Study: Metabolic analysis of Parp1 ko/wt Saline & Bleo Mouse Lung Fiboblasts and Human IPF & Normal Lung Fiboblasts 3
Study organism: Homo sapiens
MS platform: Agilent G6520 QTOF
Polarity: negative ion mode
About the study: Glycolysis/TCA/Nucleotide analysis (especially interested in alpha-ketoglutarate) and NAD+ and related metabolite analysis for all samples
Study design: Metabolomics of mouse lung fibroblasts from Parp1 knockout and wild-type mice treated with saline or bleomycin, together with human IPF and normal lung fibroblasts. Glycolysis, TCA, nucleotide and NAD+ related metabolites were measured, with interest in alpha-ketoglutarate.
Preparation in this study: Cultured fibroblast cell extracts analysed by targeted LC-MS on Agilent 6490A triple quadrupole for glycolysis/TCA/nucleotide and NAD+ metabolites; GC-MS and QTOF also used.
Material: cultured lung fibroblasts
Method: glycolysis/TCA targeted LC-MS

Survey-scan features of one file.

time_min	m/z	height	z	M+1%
34.40	277.048	6.3e2	-	-
34.40	608.096	5.8e2	-	-
34.40	481.960	5.3e2	-	-
34.42	177.036	8.4e2	-	-
34.42	250.036	8.2e2	-	-
34.44	271.085	6.4e2	-	-
34.45	176.897	5.0e2	-	-
34.47	242.174	5.3e2	-	-
34.49	265.146	5.8e2	-	-
34.50	345.086	8.6e2	-	-
34.50	271.089	7.7e2	-	-
34.50	269.243	6.3e2	-	-
34.50	603.964	5.1e2	-	-
34.50	249.975	5.1e2	-	-
34.52	158.083	6.7e2	-	-
34.52	388.820	5.3e2	-	-
34.54	232.923	9.4e2	-	-
34.55	152.930	6.5e2	-	-
34.55	332.915	5.1e2	-	-
34.57	195.032	7.2e2	-	-
34.60	223.020	8.2e2	-	-
34.60	960.978	5.4e2	-	-
34.62	693.969	1.1e3	-	-
34.62	305.016	9.9e2	-	-
34.62	828.985	8.8e2	-	-
34.62	968.987	6.1e2	-	-
34.62	994.020	5.8e2	-	-
34.64	303.233	5.9e2	-	-
34.64	345.008	5.8e2	-	-
34.64	174.952	5.3e2	-	-
34.64	963.006	5.1e2	-	-
34.67	347.008	7.4e2	-	-
34.69	225.076	7.5e2	-	-
34.70	357.931	8.9e2	-	-
34.72	277.046	5.5e2	-	-
34.72	450.098	5.0e2	-	-
34.74	262.059	8.1e2	-	-
34.74	195.029	6.6e2	-	-
34.75	174.991	8.3e2	-	-
34.75	423.088	6.9e2	-	-
